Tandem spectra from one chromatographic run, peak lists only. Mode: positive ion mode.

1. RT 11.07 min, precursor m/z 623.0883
540.094 <999>
478.065 <345>
558.104 <340>
394.033 <211>
476.068 <197>
456.059 <158>
332.006 <136>
416.043 <125>
414.045 <125>
289.990 <105>
541.094 <102>
352.020 <92>
269.980 <61>
458.059 <58>
330.015 <54>
396.037 <52>
290.975 <48>
287.998 <45>
417.039 <45>
311.997 <40>
126.012 <39>

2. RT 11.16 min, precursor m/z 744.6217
603.634 <999>
604.627 <622>
265.292 <162>
308.344 <158>
339.332 <157>
164.030 <137>
605.630 <127>
123.141 <106>
372.180 <103>
472.300 <103>
195.919 <96>
261.029 <93>
135.140 <91>
416.280 <91>
197.105 <90>
403.119 <89>
523.040 <89>
173.135 <87>
113.113 <85>
266.296 <84>
741.420 <84>
406.244 <83>

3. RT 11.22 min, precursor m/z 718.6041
577.593 <999>
575.572 <465>
578.588 <406>
576.574 <184>
265.283 <108>
579.598 <91>
237.249 <71>
239.263 <60>
137.149 <57>
135.133 <53>
95.097 <52>
151.168 <50>
308.329 <49>
716.368 <42>
282.317 <39>
360.174 <38>
177.185 <37>
365.204 <37>
170.089 <36>
313.316 <35>
577.672 <33>
458.414 <32>

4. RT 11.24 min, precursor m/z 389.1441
225.063 <999>
299.088 <325>
223.082 <265>
207.050 <189>
167.069 <183>
224.088 <137>
227.047 <128>
281.076 <123>
300.084 <113>
226.065 <109>
301.088 <91>
265.047 <75>
285.039 <67>
169.050 <65>
282.079 <53>
168.073 <41>
387.309 <39>
209.054 <38>
109.119 <38>
104.012 <36>
156.114 <35>
328.214 <30>

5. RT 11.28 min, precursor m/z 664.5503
523.517 <999>
524.519 <266>
211.226 <140>
525.517 <88>
254.261 <67>
366.289 <66>
319.259 <65>
521.526 <60>
239.257 <58>
468.392 <58>
651.275 <56>
243.165 <54>
307.186 <54>
173.162 <54>
121.111 <51>
521.502 <51>
282.309 <50>
170.088 <49>
181.055 <49>
378.296 <48>
196.140 <47>
319.012 <47>

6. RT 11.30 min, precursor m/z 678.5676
537.534 <999>
538.542 <415>
535.525 <223>
539.538 <190>
225.240 <179>
383.188 <115>
534.212 <101>
239.255 <98>
121.047 <95>
203.100 <84>
313.304 <81>
366.223 <81>
253.273 <79>
379.198 <79>
425.197 <77>
299.288 <76>
162.028 <74>
365.185 <74>
390.171 <72>
511.252 <72>
468.723 <71>
218.146 <70>

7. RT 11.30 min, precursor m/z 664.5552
523.522 <999>
524.521 <646>
239.250 <207>
521.520 <200>
254.278 <142>
109.113 <129>
282.290 <119>
622.061 <99>
211.102 <90>
521.484 <90>
285.271 <89>
351.275 <88>
337.142 <84>
124.126 <80>
230.127 <79>
304.186 <75>
123.084 <75>
339.143 <74>
335.098 <72>
525.542 <72>
221.102 <69>
211.218 <69>

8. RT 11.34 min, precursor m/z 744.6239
603.586 <999>
604.594 <417>
605.595 <192>
265.273 <158>
120.090 <104>
263.174 <91>
331.158 <87>
339.317 <86>
95.097 <82>
173.094 <70>
415.107 <70>
136.091 <68>
416.252 <66>
261.169 <66>
123.132 <65>
262.044 <64>
697.551 <63>
137.067 <62>
111.142 <62>
147.083 <61>
219.101 <60>
599.517 <60>

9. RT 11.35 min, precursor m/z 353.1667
175.103 <999>
309.176 <332>
147.101 <232>
291.164 <168>
189.124 <163>
159.106 <142>
140.089 <105>
335.164 <100>
187.103 <100>
351.247 <90>
168.114 <81>
128.122 <80>
186.133 <77>
217.110 <76>
219.094 <72>
309.138 <72>
161.128 <70>
224.079 <67>
148.108 <66>
310.214 <66>
228.112 <65>
248.192 <65>

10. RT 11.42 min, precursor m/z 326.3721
326.371 <999>
165.111 <85>
121.072 <81>
222.135 <73>
197.072 <59>
183.099 <57>
142.133 <56>
166.084 <54>
225.135 <53>
196.072 <51>
121.114 <50>
307.192 <47>
138.097 <45>
266.094 <45>
104.079 <44>
186.199 <43>
282.157 <42>
324.386 <41>
137.074 <40>
123.093 <40>
222.079 <40>
279.168 <40>

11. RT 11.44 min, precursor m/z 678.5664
537.541 <999>
538.558 <306>
535.522 <247>
225.243 <148>
336.255 <112>
536.529 <110>
211.101 <109>
269.289 <102>
539.546 <83>
260.158 <74>
299.275 <74>
268.297 <73>
319.254 <72>
123.125 <70>
210.190 <69>
381.329 <69>
240.130 <67>
537.144 <67>
351.252 <66>
279.190 <65>
257.177 <65>
207.239 <64>

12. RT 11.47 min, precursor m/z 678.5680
537.539 <999>
538.534 <310>
535.511 <148>
239.256 <110>
313.297 <95>
225.237 <88>
591.344 <80>
319.249 <75>
381.233 <72>
137.144 <71>
429.245 <67>
377.134 <65>
229.180 <64>
291.269 <64>
318.185 <64>
354.247 <63>
291.249 <61>
231.076 <60>
365.163 <58>
619.410 <58>
148.101 <57>
349.262 <57>

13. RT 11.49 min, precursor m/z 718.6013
577.573 <999>
578.572 <459>
575.554 <251>
576.560 <116>
265.276 <109>
579.583 <94>
121.111 <56>
339.314 <54>
239.259 <46>
308.323 <42>
313.302 <41>
311.284 <39>
135.128 <38>
95.093 <34>
247.258 <30>

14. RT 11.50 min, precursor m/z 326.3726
326.369 <999>
271.198 <81>
297.216 <77>
267.100 <75>
205.188 <74>
172.191 <72>
191.168 <72>
206.152 <68>
245.118 <67>
200.082 <67>
301.252 <65>
280.266 <64>
309.159 <64>
237.122 <63>
280.178 <63>
171.090 <62>
221.177 <62>
289.062 <61>
170.072 <60>
152.165 <59>
167.134 <58>
127.093 <55>

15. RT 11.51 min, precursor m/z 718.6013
577.570 <999>
578.573 <348>
575.553 <255>
576.565 <113>
579.572 <77>
308.322 <72>
313.299 <69>
149.144 <59>
239.257 <54>
109.111 <50>
95.096 <45>
247.231 <40>
123.126 <39>
111.123 <35>

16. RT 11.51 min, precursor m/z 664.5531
523.521 <999>
524.519 <389>
211.220 <116>
239.257 <103>
254.268 <85>
521.498 <61>
123.126 <59>
525.543 <55>
301.141 <45>
320.983 <44>
285.275 <43>
313.304 <43>
622.079 <42>
397.246 <41>
356.270 <39>
248.158 <39>
436.275 <38>
206.025 <36>
522.311 <36>
349.153 <35>
513.310 <35>
605.391 <35>

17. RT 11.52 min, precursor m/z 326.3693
326.372 <999>
271.211 <106>
242.268 <81>
189.107 <74>
149.149 <70>
170.128 <68>
188.094 <67>
271.996 <65>
124.119 <64>
128.078 <59>
287.119 <59>
191.102 <57>
251.144 <57>
108.088 <55>
229.216 <54>
172.035 <53>
127.046 <51>
100.046 <51>
120.053 <50>
141.086 <50>
238.103 <49>
196.079 <48>

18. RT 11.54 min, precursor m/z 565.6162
310.337 <999>
282.304 <817>
311.339 <239>
327.365 <218>
299.334 <217>
283.311 <190>
309.354 <163>
281.323 <161>
300.331 <122>
197.145 <90>
311.133 <81>
268.158 <78>
255.154 <71>
284.308 <70>
266.126 <63>
325.345 <61>
122.075 <57>
483.409 <57>
255.187 <54>
328.352 <53>
299.977 <53>
477.253 <52>

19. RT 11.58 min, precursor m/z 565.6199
282.302 <999>
310.340 <820>
299.336 <369>
327.365 <297>
281.326 <240>
283.308 <228>
309.362 <133>
311.343 <129>
300.334 <85>
173.097 <84>
181.109 <71>
477.247 <69>
563.409 <65>
222.157 <61>
518.417 <61>
99.052 <60>
297.986 <60>
387.198 <60>
234.092 <60>
347.169 <60>
365.235 <57>
127.138 <55>

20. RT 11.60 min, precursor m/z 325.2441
325.244 <999>
152.096 <70>
280.175 <61>
268.025 <60>
226.206 <51>
278.732 <51>
306.214 <50>
235.133 <49>
166.131 <49>
97.045 <48>
194.092 <48>
236.148 <42>
297.161 <42>
187.101 <42>
114.102 <40>
263.270 <39>
247.164 <39>
277.234 <39>
307.218 <39>
249.202 <38>
256.178 <38>
282.205 <37>

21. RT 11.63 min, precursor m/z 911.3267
554.056 <999>
909.495 <205>
911.334 <203>
555.062 <153>
147.115 <96>
103.083 <89>
612.952 <80>
909.676 <72>
556.078 <66>
467.196 <64>
207.119 <62>
577.574 <62>
181.104 <62>
281.012 <62>
497.217 <61>
574.216 <61>
281.301 <59>
312.172 <59>
339.155 <59>
158.101 <57>
326.190 <55>
379.188 <55>

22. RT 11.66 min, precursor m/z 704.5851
563.554 <999>
564.558 <461>
565.556 <115>
325.306 <72>
294.307 <60>
566.571 <45>
149.139 <41>
355.106 <40>
561.579 <38>
253.274 <38>
135.131 <38>
240.262 <36>
251.257 <34>
301.175 <33>
406.360 <30>

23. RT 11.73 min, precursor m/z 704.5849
563.554 <999>
564.559 <446>
565.575 <124>
95.093 <94>
355.102 <76>
239.261 <49>
121.110 <47>
294.302 <47>
295.298 <44>
149.145 <43>
281.088 <42>
233.014 <41>
328.319 <34>
109.110 <33>
117.103 <33>
563.495 <33>

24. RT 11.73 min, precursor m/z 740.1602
740.160 <999>
603.587 <265>
242.156 <259>
164.020 <225>
599.553 <154>
577.572 <150>
697.555 <100>
737.565 <93>
597.542 <86>
202.103 <83>
698.537 <80>
120.976 <78>
146.010 <78>
578.585 <78>
95.094 <71>
738.599 <66>
697.517 <62>
138.096 <59>
294.170 <54>
125.065 <53>
600.553 <52>
182.033 <51>

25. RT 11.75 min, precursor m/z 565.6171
310.339 <999>
282.305 <798>
299.333 <340>
283.305 <320>
327.367 <296>
311.341 <281>
309.358 <158>
281.320 <127>
300.339 <89>
563.413 <82>
562.451 <81>
565.618 <74>
563.346 <70>
328.366 <68>
550.221 <68>
250.137 <62>
419.145 <62>
215.139 <61>
520.286 <57>
246.080 <55>
253.171 <52>
175.195 <51>

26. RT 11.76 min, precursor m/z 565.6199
282.304 <999>
310.341 <697>
311.342 <327>
309.355 <270>
281.320 <148>
283.314 <142>
299.331 <121>
327.359 <107>
562.461 <82>
563.446 <58>
328.372 <54>
565.628 <54>
322.345 <47>
109.110 <41>
284.321 <38>
314.077 <38>
301.339 <37>
219.120 <36>
293.947 <36>
346.164 <35>
281.861 <34>
447.294 <33>

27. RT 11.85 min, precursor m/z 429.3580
429.360 <999>
368.422 <187>
427.281 <162>
189.177 <125>
387.224 <120>
95.095 <119>
135.128 <112>
319.330 <91>
111.124 <84>
289.244 <77>
237.242 <69>
368.229 <69>
231.062 <68>
153.074 <67>
137.100 <66>
169.046 <66>
197.096 <66>
138.141 <64>
320.317 <64>
133.090 <63>
148.097 <61>
167.160 <61>

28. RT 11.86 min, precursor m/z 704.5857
563.554 <999>
355.100 <455>
564.561 <352>
359.059 <284>
299.090 <210>
223.084 <202>
356.101 <162>
360.063 <159>
357.103 <141>
285.030 <139>
371.132 <112>
286.034 <107>
301.086 <103>
225.062 <100>
109.112 <92>
149.058 <92>
303.044 <82>
429.135 <78>
300.089 <74>
326.307 <70>
430.131 <69>
373.117 <65>

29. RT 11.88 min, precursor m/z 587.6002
587.608 <999>
558.072 <124>
585.328 <89>
173.112 <88>
147.097 <85>
305.269 <81>
251.145 <77>
585.941 <76>
303.101 <75>
217.126 <74>
584.355 <72>
109.111 <69>
211.130 <68>
144.059 <65>
169.104 <65>
358.335 <64>
383.202 <63>
328.118 <63>
131.021 <60>
250.202 <59>
532.580 <59>
525.223 <58>

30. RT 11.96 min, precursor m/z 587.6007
587.602 <999>
250.214 <196>
305.265 <129>
125.072 <92>
428.249 <92>
331.979 <88>
244.153 <86>
459.272 <85>
437.156 <80>
305.142 <79>
571.313 <75>
225.215 <73>
268.044 <72>
447.363 <72>
359.168 <71>
473.197 <71>
282.124 <70>
199.123 <68>
355.183 <68>
225.132 <68>
585.496 <68>
337.133 <67>

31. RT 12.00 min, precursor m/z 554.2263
355.101 <999>
299.090 <943>
223.083 <832>
225.064 <657>
285.035 <584>
356.103 <302>
300.091 <251>
224.082 <210>
357.099 <190>
371.134 <172>
267.024 <166>
303.051 <141>
226.065 <140>
301.084 <137>
281.077 <120>
373.117 <119>
286.035 <99>
227.056 <88>
372.130 <86>
359.059 <82>
167.070 <70>
269.005 <64>

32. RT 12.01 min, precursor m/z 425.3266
425.323 <999>
237.130 <61>
367.246 <59>
379.252 <52>
364.197 <51>
368.419 <47>
177.112 <46>
307.164 <44>
202.044 <41>
144.120 <41>
112.084 <39>
298.193 <39>
198.100 <38>
351.035 <38>
423.298 <37>
158.877 <36>
181.120 <35>
294.185 <35>
423.430 <35>
283.132 <34>
380.389 <34>
124.926 <34>

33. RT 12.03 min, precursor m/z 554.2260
299.089 <999>
355.102 <969>
223.083 <901>
225.063 <892>
285.035 <637>
356.104 <324>
300.088 <249>
281.077 <198>
226.063 <186>
357.104 <168>
224.084 <156>
267.024 <147>
286.037 <141>
301.086 <126>
371.136 <117>
227.052 <108>
303.047 <104>
207.050 <97>
269.005 <92>
373.117 <89>
359.065 <88>
282.080 <67>

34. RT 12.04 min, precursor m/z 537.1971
282.306 <999>
355.104 <368>
223.084 <307>
299.093 <283>
225.066 <261>
285.036 <180>
283.305 <178>
267.023 <166>
281.319 <164>
356.107 <134>
286.035 <120>
303.049 <111>
299.329 <93>
285.074 <81>
357.101 <78>
461.332 <75>
283.061 <71>
227.060 <68>
161.115 <64>
485.351 <62>
214.127 <59>
300.086 <59>

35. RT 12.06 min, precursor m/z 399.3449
399.344 <999>
336.260 <146>
291.200 <112>
363.356 <64>
397.335 <54>
121.009 <50>
356.241 <44>
110.112 <42>
125.112 <38>
313.161 <37>
158.130 <36>
224.139 <36>
244.183 <36>
152.887 <32>
209.106 <32>
142.059 <31>
365.342 <31>
177.092 <31>
265.139 <31>
397.214 <31>
283.130 <30>
295.287 <30>

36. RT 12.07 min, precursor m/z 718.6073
577.573 <999>
578.576 <473>
575.554 <315>
576.556 <193>
265.270 <103>
239.260 <74>
282.303 <63>
155.032 <54>
109.112 <53>
339.324 <53>
97.114 <50>
579.573 <49>
137.139 <45>
552.559 <44>
121.112 <42>
219.228 <39>
95.101 <38>
580.573 <37>
149.159 <37>
308.322 <35>
119.098 <34>
301.137 <32>

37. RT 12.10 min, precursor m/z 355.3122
355.313 <999>
308.159 <101>
111.125 <96>
307.184 <94>
160.054 <84>
162.112 <84>
181.095 <80>
151.104 <76>
269.148 <73>
265.121 <72>
209.111 <70>
268.224 <70>
317.234 <68>
102.103 <66>
336.363 <66>
226.168 <64>
239.169 <63>
281.263 <62>
179.031 <61>
232.983 <61>
264.180 <60>
219.166 <59>

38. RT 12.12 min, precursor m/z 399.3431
399.345 <999>
336.255 <106>
397.328 <89>
123.053 <53>
291.199 <52>
123.126 <49>
217.127 <36>
367.203 <31>
158.155 <29>
341.220 <27>
127.037 <26>
155.113 <26>
121.110 <25>
381.306 <25>
206.140 <24>
186.071 <23>
154.102 <23>
397.249 <23>
109.109 <23>
158.092 <23>
195.117 <23>
300.174 <23>

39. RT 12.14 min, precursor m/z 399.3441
399.344 <999>
291.198 <71>
336.267 <68>
397.326 <24>
187.088 <24>
310.102 <23>
183.136 <22>
141.099 <22>
339.186 <21>
165.072 <21>
188.120 <21>
210.105 <21>
231.193 <20>
284.289 <20>
135.132 <20>
244.087 <20>
208.238 <18>
239.166 <18>
153.139 <17>
363.202 <17>
136.138 <17>
150.099 <17>

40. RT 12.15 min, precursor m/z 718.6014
577.568 <999>
578.572 <493>
575.557 <303>
576.559 <211>
265.280 <130>
339.320 <96>
308.325 <85>
579.589 <78>
109.109 <59>
313.300 <55>
282.306 <51>
239.257 <49>
642.473 <44>
367.262 <43>
237.243 <42>
247.254 <42>
98.994 <40>
227.047 <38>
716.714 <37>
715.587 <36>
117.064 <35>
117.100 <34>

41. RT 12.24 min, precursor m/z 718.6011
577.570 <999>
578.578 <400>
575.553 <238>
576.555 <175>
339.320 <78>
265.278 <75>
579.586 <70>
101.086 <68>
164.019 <65>
109.111 <64>
716.708 <64>
97.111 <64>
340.331 <64>
574.563 <63>
715.574 <60>
266.126 <55>
123.128 <55>
226.085 <51>
539.342 <51>
137.143 <49>
223.120 <49>
407.278 <44>

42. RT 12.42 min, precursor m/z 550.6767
550.677 <999>
210.200 <18>
548.351 <15>
193.098 <14>
123.094 <14>
103.021 <13>
503.355 <13>
431.405 <12>
267.144 <12>
310.299 <12>
453.438 <12>
313.357 <12>
421.315 <12>
504.330 <11>
209.133 <11>
97.107 <11>
177.112 <11>
211.204 <11>
249.007 <11>
536.484 <11>
548.418 <11>
227.237 <11>

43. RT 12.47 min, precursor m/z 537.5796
282.303 <999>
281.317 <224>
299.332 <192>
283.309 <170>
461.320 <71>
285.072 <49>
237.132 <48>
281.291 <44>
265.116 <41>
278.086 <40>
95.092 <39>
283.058 <39>
535.421 <38>
320.183 <35>
193.100 <35>
229.142 <33>
321.178 <33>
230.159 <32>
109.112 <31>
300.332 <31>
105.077 <31>
260.076 <31>

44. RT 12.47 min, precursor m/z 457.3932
457.388 <999>
240.058 <103>
155.104 <95>
308.139 <89>
95.096 <86>
413.222 <80>
336.373 <78>
197.039 <75>
255.107 <74>
193.095 <72>
125.111 <71>
149.106 <71>
127.068 <68>
137.146 <68>
173.097 <68>
312.139 <66>
170.026 <65>
211.118 <65>
177.048 <63>
213.140 <63>
160.092 <62>
194.123 <62>

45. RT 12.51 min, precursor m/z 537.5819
282.305 <999>
299.334 <287>
281.316 <188>
283.302 <157>
280.292 <90>
461.312 <50>
461.290 <49>
310.340 <49>
167.157 <45>
164.089 <43>
136.085 <41>
318.144 <39>
333.187 <38>
283.057 <36>
286.076 <35>
462.328 <35>
101.078 <34>
282.083 <33>
474.292 <33>
419.290 <32>
479.283 <32>
178.079 <31>

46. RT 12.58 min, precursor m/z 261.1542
261.151 <999>
186.118 <102>
114.060 <98>
203.171 <98>
131.072 <95>
172.103 <93>
111.092 <83>
100.088 <82>
156.114 <79>
218.174 <77>
157.092 <76>
171.102 <76>
163.114 <66>
152.073 <65>
145.076 <63>
128.118 <58>
156.083 <58>
149.071 <55>

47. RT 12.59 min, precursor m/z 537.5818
282.303 <999>
299.334 <257>
281.317 <149>
283.309 <143>
461.315 <37>
267.061 <30>

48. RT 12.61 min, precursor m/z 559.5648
559.570 <999>
111.092 <51>
133.078 <41>
160.085 <38>
97.072 <37>
322.183 <37>
193.021 <35>
292.279 <34>
552.878 <34>
456.324 <32>
557.480 <32>
255.122 <32>
557.611 <32>
517.252 <32>
321.171 <31>
201.135 <31>
225.080 <31>
247.041 <31>
441.278 <31>
421.206 <30>
336.364 <30>
505.490 <30>

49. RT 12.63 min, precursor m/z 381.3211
381.317 <999>
340.384 <611>
336.253 <429>
291.199 <396>
341.386 <240>
279.188 <122>
180.126 <112>
379.236 <102>
178.134 <94>
177.114 <93>
301.144 <92>
103.071 <84>
183.132 <79>
297.058 <78>
180.091 <77>
126.103 <75>
139.125 <73>
322.244 <73>
111.095 <72>
123.048 <72>
223.118 <71>
253.133 <69>

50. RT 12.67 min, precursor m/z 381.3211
340.390 <999>
381.319 <515>
336.259 <312>
291.199 <292>
341.389 <213>
234.138 <159>
126.108 <100>
195.118 <77>
379.300 <67>
342.392 <65>
267.084 <58>
295.225 <56>
245.152 <55>
225.183 <55>
206.137 <53>
192.072 <49>
254.198 <48>
112.087 <47>
292.167 <47>
318.260 <47>
261.172 <46>
178.139 <44>

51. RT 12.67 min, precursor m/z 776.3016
355.104 <999>
299.090 <627>
359.061 <418>
356.101 <382>
223.084 <330>
371.137 <288>
429.125 <220>
300.093 <144>
360.064 <141>
281.077 <133>
167.071 <131>
373.115 <114>
285.039 <111>
282.077 <111>
430.135 <108>
286.035 <105>
224.083 <104>
225.061 <87>
446.161 <79>
149.059 <77>
357.096 <76>
361.058 <72>

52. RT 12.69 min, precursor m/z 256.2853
256.287 <999>
212.146 <154>
210.126 <125>
213.153 <87>
155.086 <83>
149.148 <68>
182.129 <66>
208.126 <59>
120.089 <57>
200.213 <55>
182.092 <53>
209.151 <53>
111.048 <51>
192.118 <51>
191.138 <49>
137.144 <48>
215.169 <48>
154.092 <47>
187.118 <47>
154.059 <45>

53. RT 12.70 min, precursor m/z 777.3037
355.104 <999>
299.089 <492>
359.061 <410>
371.135 <343>
223.079 <335>
356.101 <288>
285.039 <256>
360.063 <255>
429.129 <234>
372.137 <231>
357.097 <201>
225.060 <178>
300.095 <175>
301.087 <172>
286.039 <148>
269.011 <138>
373.118 <138>
303.050 <137>
431.122 <125>
362.055 <124>
361.061 <105>
167.076 <98>

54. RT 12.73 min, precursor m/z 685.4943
685.496 <999>
496.311 <45>
682.337 <41>
359.061 <40>
609.444 <31>
665.508 <31>
683.362 <29>
101.092 <28>
497.322 <27>
246.057 <25>
551.385 <24>
265.197 <23>
341.385 <23>
342.389 <22>
683.443 <22>
227.049 <21>
317.235 <20>
309.043 <20>
524.914 <20>
383.168 <20>
411.209 <20>
554.389 <20>

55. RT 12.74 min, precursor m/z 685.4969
685.497 <999>
609.452 <43>
359.062 <41>
553.391 <31>
496.313 <30>
683.680 <22>
305.198 <20>
256.188 <20>
131.085 <19>
660.485 <17>
682.353 <17>
683.339 <17>
123.057 <16>
301.324 <16>
498.313 <16>
497.321 <15>
665.501 <15>
682.324 <15>
546.499 <15>
335.179 <15>
120.982 <15>
276.008 <15>

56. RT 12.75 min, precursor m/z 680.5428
340.386 <999>
551.373 <841>
495.310 <692>
607.443 <541>
341.391 <353>
496.319 <240>
663.512 <237>
608.450 <211>
552.378 <204>
439.243 <177>
664.514 <152>
677.536 <76>
677.480 <72>
440.243 <62>
384.182 <55>
665.531 <52>
553.382 <44>
678.555 <40>
337.136 <40>
609.446 <39>
497.300 <37>
239.249 <36>

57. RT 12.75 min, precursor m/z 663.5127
495.305 <999>
551.374 <532>
439.239 <497>
552.376 <454>
523.524 <305>
496.309 <249>
607.443 <232>
608.443 <156>
497.313 <139>
663.517 <131>
175.154 <104>
369.238 <102>
524.539 <102>
363.200 <98>
440.231 <93>
323.293 <92>
406.199 <88>
135.114 <87>
523.484 <87>
140.083 <83>
234.195 <79>
461.434 <76>

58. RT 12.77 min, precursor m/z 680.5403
495.310 <999>
340.388 <991>
551.375 <810>
607.446 <732>
663.515 <481>
552.381 <330>
608.450 <312>
496.311 <280>
341.391 <228>
664.521 <129>
497.315 <107>
439.238 <91>
383.178 <61>
609.440 <59>
342.402 <55>
677.573 <48>
363.201 <47>
553.380 <46>
678.508 <46>
440.250 <45>
636.342 <42>
97.070 <41>

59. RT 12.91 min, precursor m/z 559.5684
559.570 <999>
557.510 <59>
235.112 <45>
270.098 <44>
325.356 <38>
268.028 <38>
411.207 <37>
231.118 <36>
308.325 <33>
125.110 <31>
97.039 <30>
234.104 <30>
517.342 <28>
224.220 <28>
237.244 <28>
319.097 <28>
96.054 <28>
172.995 <27>
257.082 <27>
210.033 <26>
215.065 <25>
274.158 <25>

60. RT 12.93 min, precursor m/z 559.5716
559.565 <999>
308.325 <134>
325.353 <132>
557.547 <57>
393.277 <47>
556.174 <39>
158.133 <39>
124.095 <38>
381.139 <37>
354.034 <37>
223.107 <37>
375.359 <35>
284.208 <35>
499.315 <35>
210.208 <31>
211.110 <31>
137.145 <31>
283.126 <29>
292.188 <28>
259.124 <27>
305.197 <27>
187.135 <27>

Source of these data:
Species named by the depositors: Colostethus panamansis
Instrument: maXis
Run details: extract: ethyl acetate; setting: dorsal skin; medium: R2A broth
Study: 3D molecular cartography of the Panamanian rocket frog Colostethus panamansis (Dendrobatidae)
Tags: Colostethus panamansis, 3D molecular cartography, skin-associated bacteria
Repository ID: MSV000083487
